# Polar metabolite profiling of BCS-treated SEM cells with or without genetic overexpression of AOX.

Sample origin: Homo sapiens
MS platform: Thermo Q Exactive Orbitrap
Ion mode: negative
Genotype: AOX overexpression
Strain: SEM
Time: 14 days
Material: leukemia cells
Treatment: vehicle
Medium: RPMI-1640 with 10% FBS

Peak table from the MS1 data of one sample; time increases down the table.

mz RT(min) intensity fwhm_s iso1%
100.012 7.24 5.6e4 19 -
153.092 7.24 5.4e4 10 -
231.051 7.24 5.4e4 4 -
372.971 7.25 2.3e5 16 17
355.001 7.26 9.2e4 7 -
303.045 7.26 8.7e4 27 -
549.025 7.28 5.7e4 27 -
123.015 7.29 9.4e5 30 6
183.103 7.29 1.0e5 108 -
305.052 7.29 1.0e5 10 -
507.035 7.29 8.0e4 14 -
152.981 7.29 6.6e4 27 -
371.974 7.29 6.6e4 11 -
183.012 7.29 5.7e4 7 -
362.993 7.30 9.2e5 3 18
275.013 7.30 8.3e5 3 12
586.993 7.30 2.9e5 3 -
408.060 7.30 2.5e5 3 -
426.937 7.30 2.0e5 3 -
260.992 7.30 1.9e5 3 -
426.071 7.30 1.5e5 3 -
427.054 7.30 1.4e5 3 -
228.013 7.30 1.3e5 3 -
229.986 7.30 1.1e5 3 -
350.976 7.30 1.1e5 3 -
416.947 7.30 9.1e4 3 -
625.952 7.30 8.5e4 5 -
375.038 7.30 7.6e4 6 -
276.987 7.30 7.4e4 3 -
398.962 7.30 6.3e4 6 -
584.976 7.30 5.6e4 6 -
265.056 7.31 2.6e5 12 12
215.020 7.31 1.6e5 10 -
148.994 7.31 7.3e4 12 -
464.991 7.31 6.0e4 56 -
326.188 7.31 5.1e4 12 -
120.070 7.33 1.1e6 15 -
80.965 7.33 6.3e5 16 -
87.045 7.33 4.0e5 65 -
356.998 7.33 1.5e5 36 -
460.078 7.33 1.3e5 19 -
111.045 7.33 5.2e4 15 -
163.077 7.33 5.1e4 16 -
303.036 7.35 1.2e5 22 -
254.015 7.36 1.9e5 36 -
379.978 7.36 1.3e5 27 -
159.066 7.36 1.1e5 74 -
321.046 7.36 1.1e5 41 -
131.071 7.36 7.7e4 56 -
221.030 7.36 6.5e4 24 -
466.989 7.36 5.6e4 35 -
201.077 7.36 5.3e4 27 -
183.000 7.36 5.0e4 16 -
399.042 7.36 4.9e4 7 -
531.116 7.38 8.1e4 13 -
75.009 7.38 9.6e5 66 -
171.030 7.38 6.7e5 24 11
461.074 7.38 5.7e5 19 19
166.054 7.38 3.9e5 53 -
365.036 7.38 1.8e5 40 20
127.999 7.38 1.8e5 97 -
355.052 7.38 1.5e5 15 9
197.994 7.38 9.0e4 29 -
487.094 7.38 8.1e4 18 -
100.986 7.38 7.8e4 51 -
351.074 7.38 7.0e4 15 -
297.153 7.38 6.3e4 42 -
217.035 7.38 5.2e4 10 -
106.023 7.38 5.1e4 11 -
112.988 7.41 4.7e5 4 -
151.061 7.41 2.9e5 13 -
96.977 7.41 1.1e5 59 -
197.977 7.41 1.1e5 21 -
375.074 7.41 8.8e4 10 -
179.056 7.41 8.6e4 13 -
199.134 7.41 8.4e4 56 -
153.019 7.41 7.9e4 24 -
133.014 7.41 6.9e4 21 -
509.033 7.41 5.2e4 32 -
443.013 7.43 4.9e4 20 -
115.076 7.43 8.2e5 19 -
297.047 7.43 4.0e5 56 -
371.066 7.43 1.5e5 62 -
127.076 7.43 1.1e5 70 -
249.170 7.43 1.1e5 18 -
453.088 7.43 1.0e5 19 -
219.032 7.43 9.6e4 8 -
241.145 7.43 6.5e4 56 -
167.038 7.43 5.7e4 10 -
137.941 7.43 5.0e4 41 -
187.098 7.46 2.6e5 38 -
305.032 7.46 1.8e5 12 17
476.086 7.46 1.3e5 15 -
469.083 7.46 7.8e4 19 -
135.045 7.46 7.6e4 27 -
527.043 7.46 7.5e4 30 -
206.031 7.48 1.1e6 26 -
112.988 7.48 5.2e5 5 -
406.044 7.48 2.9e5 29 -
479.085 7.48 1.9e5 18 -
129.030 7.48 9.5e4 56 -
155.108 7.48 8.6e4 51 -
144.030 7.48 7.7e4 29 -
103.040 7.48 7.4e4 51 -
398.058 7.48 6.8e4 22 -
419.068 7.48 6.2e4 44 -
87.009 7.51 8.6e5 51 -
205.160 7.51 1.2e5 62 -
405.048 7.51 8.2e4 27 -
323.043 7.51 5.8e4 13 -
173.045 7.51 5.7e4 8 -
335.000 7.51 5.2e4 8 -
142.015 7.51 4.9e4 14 -
306.985 7.53 1.2e6 3 13
586.992 7.53 1.1e5 6 20
260.992 7.53 1.1e5 6 -
229.986 7.53 8.7e4 6 -
625.952 7.53 6.9e4 6 -
291.008 7.53 6.7e4 21 -
121.029 7.53 8.8e5 9 -
189.091 7.53 2.0e5 12 -
149.046 7.53 1.1e5 23 -
71.014 7.56 2.7e5 29 -
425.057 7.56 1.4e5 15 -
127.040 7.56 8.7e4 29 -
212.076 7.56 7.5e4 15 -
159.103 7.56 7.4e4 58 -
207.034 7.56 7.3e4 20 -
166.044 7.56 6.6e4 47 -
379.015 7.58 5.5e4 29 -
401.057 7.59 3.1e5 54 -
784.155 7.59 1.5e5 12 38
198.986 7.59 1.1e5 50 -
197.978 7.59 1.1e5 9 -
170.994 7.59 8.7e4 20 -
197.979 7.59 8.4e4 6 -
130.998 7.59 6.3e4 33 -
348.029 7.59 5.9e4 29 -
163.076 7.59 5.7e4 6 -
362.993 7.61 3.4e5 3 -
275.013 7.61 3.0e5 3 8
229.986 7.61 2.8e5 3 -
350.975 7.61 2.1e5 3 -
228.013 7.61 1.4e5 3 -
274.000 7.61 1.2e5 3 -
197.996 7.61 1.1e5 29 -
155.071 7.61 7.8e4 50 -
391.571 7.61 6.2e4 7 -
330.047 7.61 6.1e4 5 -
228.205 7.61 5.2e4 18 -
347.026 7.64 3.5e5 37 -
93.019 7.64 7.7e4 47 -
335.043 7.64 6.8e4 8 -
142.051 7.64 5.2e4 23 -
80.965 7.66 6.7e5 14 -
162.041 7.66 1.8e5 42 -
199.991 7.66 1.4e5 56 -
141.019 7.66 9.7e4 41 -
298.047 7.66 8.6e4 50 -
183.012 7.66 6.7e4 24 -
90.028 7.66 4.9e4 11 -
115.076 7.69 8.7e5 15 7
138.986 7.69 5.7e5 11 -
220.179 7.69 4.4e5 56 -
229.986 7.69 3.9e5 3 -
362.993 7.69 2.8e5 3 -
275.013 7.69 2.7e5 3 -
74.991 7.69 1.9e5 56 -
416.947 7.69 1.9e5 4 -
350.976 7.69 1.7e5 3 -
260.992 7.69 1.5e5 3 -
261.149 7.69 1.5e5 20 -
169.087 7.69 1.4e5 112 -
390.982 7.69 1.4e5 34 -
426.938 7.69 1.3e5 3 -
586.992 7.69 1.2e5 5 40
276.987 7.69 1.2e5 3 -
163.062 7.69 1.1e5 51 -
113.024 7.69 1.1e5 62 -
210.034 7.69 1.0e5 41 -
143.035 7.69 1.0e5 24 -
584.977 7.69 1.0e5 5 -
149.010 7.69 1.0e5 54 -
199.098 7.69 9.3e4 89 -
625.952 7.69 9.1e4 3 -
161.046 7.69 8.3e4 53 -
228.013 7.69 7.9e4 4 -
608.975 7.69 7.8e4 5 -
213.150 7.69 7.4e4 50 -
424.054 7.69 6.7e4 27 -
118.014 7.69 6.7e4 48 -
135.986 7.69 6.5e4 14 -
153.991 7.69 6.4e4 9 -
125.097 7.69 6.2e4 29 -
194.991 7.69 5.9e4 30 -
100.988 7.69 5.8e4 20 -
336.327 7.69 5.8e4 44 -
240.060 7.69 5.7e4 3 -
237.150 7.69 5.7e4 6 -
217.016 7.69 5.7e4 18 -
100.040 7.69 5.6e4 8 -
236.005 7.69 5.5e4 11 -
230.986 7.69 5.2e4 3 -
125.024 7.69 5.1e4 11 -
415.009 7.69 5.0e4 6 -
226.181 7.69 5.0e4 5 -
323.062 7.71 2.5e5 25 -
93.034 7.71 2.2e5 61 -
141.092 7.71 7.8e4 59 -
211.134 7.71 6.1e4 42 -
167.038 7.71 5.7e4 6 -
193.072 7.74 1.1e5 14 -
364.052 7.74 8.9e4 33 -
201.077 7.74 5.1e4 6 -
185.112 7.76 1.2e5 53 -
201.040 7.76 1.1e5 50 -
127.040 7.76 7.6e4 17 -
152.981 7.76 6.9e4 12 -
163.113 7.76 6.8e4 48 -
221.082 7.76 5.4e4 8 -
259.046 7.78 1.4e5 42 -
249.150 7.79 1.5e5 59 -
197.977 7.79 1.1e5 8 -
80.917 7.79 9.4e4 8 -
135.971 7.79 8.8e4 58 -
382.063 7.79 8.4e4 25 -
209.003 7.79 5.1e4 15 -
138.986 7.81 6.8e5 6 -
365.993 7.81 6.1e5 27 13
112.988 7.81 4.6e5 8 -
229.986 7.81 4.1e5 3 -
362.993 7.81 2.3e5 3 -
274.000 7.81 2.0e5 3 22
350.975 7.81 1.8e5 3 -
260.992 7.81 1.7e5 3 -
586.992 7.81 1.2e5 5 -
235.170 7.81 1.2e5 50 22
276.987 7.81 1.1e5 5 -
197.996 7.81 1.1e5 18 -
416.947 7.81 9.1e4 5 -
228.012 7.81 9.0e4 4 -
197.994 7.81 8.2e4 18 -
625.952 7.81 7.4e4 5 -
144.030 7.81 7.2e4 26 -
584.976 7.81 6.1e4 5 -
173.118 7.81 5.4e4 23 -
402.061 7.81 5.2e4 50 -
270.946 7.84 1.0e6 12 6
115.076 7.84 8.9e5 5 -
179.056 7.84 1.1e5 20 -
197.977 7.84 9.9e4 18 -
243.051 7.84 9.1e4 24 -
200.986 7.84 8.1e4 48 -
219.015 7.84 5.6e4 17 -
227.129 7.84 5.1e4 39 -
143.108 7.86 1.2e6 95 -
171.139 7.86 6.0e5 150 10
223.028 7.86 2.4e5 59 -
92.022 7.86 1.4e5 56 -
78.919 7.86 1.1e5 12 -
80.917 7.86 1.1e5 8 -
166.040 7.86 9.2e4 50 -
123.902 7.86 7.2e4 8 -
578.931 7.86 6.5e4 11 24
136.017 7.86 6.0e4 12 -
313.004 7.86 5.9e4 16 -
234.158 7.86 5.6e4 11 -
331.048 7.86 5.6e4 20 -
307.213 7.86 5.4e4 20 -
240.060 7.86 5.2e4 5 -
130.015 7.89 7.8e5 32 7
295.885 7.89 1.1e5 11 -
172.958 7.89 1.0e5 39 -
197.979 7.89 9.2e4 9 -
191.039 7.89 8.9e4 37 -
93.001 7.89 8.7e4 20 -
88.988 7.89 8.5e4 53 -
253.093 7.89 8.5e4 11 -
86.025 7.89 7.1e4 23 -
118.030 7.89 6.3e4 32 -
433.080 7.89 5.4e4 16 -
351.074 7.91 1.1e5 13 -
115.076 7.92 7.7e5 17 -
80.965 7.92 5.7e5 21 -
76.970 7.92 2.9e5 65 -
95.980 7.92 1.6e5 61 -
379.069 7.92 1.3e5 23 -
297.883 7.92 8.6e4 17 -
477.069 7.92 7.6e4 17 -
145.087 7.92 5.0e4 21 -
247.994 7.94 5.8e4 8 -
112.988 7.94 5.7e5 8 -
96.009 7.97 6.1e4 21 -
156.967 7.97 5.1e4 9 -
87.009 7.99 7.8e5 8 -
111.020 7.99 2.6e5 12 -
377.053 7.99 9.9e4 14 -
344.977 7.99 7.2e4 15 -
299.044 7.99 6.3e4 10 -
102.056 7.99 6.1e4 15 -
175.013 7.99 5.8e4 14 -
220.147 7.99 5.2e4 6 -
381.049 8.02 1.2e6 15 12
287.052 8.02 7.3e5 11 9
380.052 8.02 3.5e5 14 -
378.049 8.02 3.1e5 14 -
160.991 8.02 1.0e5 17 -
133.087 8.02 7.6e4 50 -
172.025 8.02 6.6e4 15 -
421.043 8.02 5.4e4 17 -
71.014 8.04 3.6e5 9 -
362.054 8.04 1.9e5 17 -
315.033 8.04 1.8e5 16 -
200.020 8.04 9.6e4 17 -
379.033 8.04 7.8e4 11 -
459.025 8.04 6.9e4 7 -
395.064 8.04 6.2e4 14 -
361.058 8.04 5.8e4 12 -
322.980 8.04 4.9e4 6 -
349.014 8.06 4.1e5 8 14
258.023 8.06 9.6e4 9 -
393.049 8.06 9.2e4 10 -
362.041 8.07 5.3e5 16 -
291.053 8.07 2.6e5 6 -
220.983 8.07 2.5e5 12 -
353.036 8.07 1.8e5 12 19
305.024 8.07 1.8e5 8 20
331.053 8.07 1.5e5 7 -
446.990 8.07 1.2e5 8 -
345.027 8.07 1.2e5 12 -
189.021 8.07 1.1e5 17 -
157.037 8.07 1.1e5 8 -
257.041 8.07 1.1e5 9 -
395.044 8.07 1.1e5 15 -
222.981 8.07 7.7e4 12 -
290.057 8.07 6.8e4 8 -
379.052 8.07 5.0e4 11 -
266.998 8.09 1.7e5 11 22
167.021 8.09 4.7e5 9 -
163.017 8.09 3.9e5 8 -
365.054 8.09 3.7e5 15 -
195.051 8.09 3.3e5 12 -
369.013 8.09 3.0e5 9 14
195.811 8.09 2.5e5 17 -
377.034 8.09 1.7e5 15 -
163.016 8.09 1.6e5 18 -
365.013 8.09 1.1e5 5 -
359.048 8.09 8.9e4 6 -
394.009 8.09 7.7e4 11 -
163.077 8.09 5.9e4 17 -
397.008 8.09 5.7e4 12 -
294.008 8.09 5.7e4 6 -
403.030 8.09 5.1e4 6 -
513.059 8.09 5.0e4 3 -
349.039 8.11 7.3e5 8 20
367.069 8.11 1.8e5 9 -
421.074 8.11 5.2e4 8 -
211.001 8.12 5.6e5 11 -
373.062 8.12 3.2e5 14 12
143.035 8.12 1.0e5 14 -
374.113 8.12 8.4e4 9 -
183.007 8.12 7.9e4 9 -
431.031 8.12 6.8e4 13 -
381.989 8.12 6.4e4 12 -
135.024 8.14 2.7e5 8 -
173.082 8.14 1.6e5 14 -
226.018 8.14 1.4e5 9 -
134.986 8.14 1.3e5 8 -
351.056 8.14 8.7e4 8 -
535.052 8.14 8.5e4 7 -
333.019 8.14 6.8e4 9 -
277.943 8.14 6.6e4 5 -
561.989 8.14 5.5e4 9 -
371.028 8.14 5.2e4 6 -
257.981 8.16 1.1e6 3 13
362.993 8.16 3.7e5 3 18
275.013 8.16 2.0e5 6 -
260.992 8.16 1.5e5 6 -
426.938 8.16 9.4e4 5 -
274.000 8.16 9.1e4 6 -
276.987 8.16 8.0e4 5 -
350.976 8.16 6.3e4 3 -
336.062 8.17 1.1e6 6 -
75.009 8.17 1.0e6 6 -
213.982 8.17 6.2e5 62 -
339.075 8.17 5.3e5 6 11
263.058 8.17 5.2e5 7 13
281.057 8.17 4.6e5 7 -
163.031 8.17 4.2e5 11 -
341.018 8.17 4.1e5 5 7
357.068 8.17 3.4e5 8 -
380.986 8.17 3.3e5 11 -
299.062 8.17 2.8e5 8 -
329.073 8.17 2.7e5 6 -
321.045 8.17 2.0e5 7 -
313.023 8.17 1.8e5 6 -
199.805 8.17 1.7e5 17 -
163.034 8.17 1.7e5 11 -
383.064 8.17 1.1e5 11 -
353.089 8.17 1.1e5 7 -
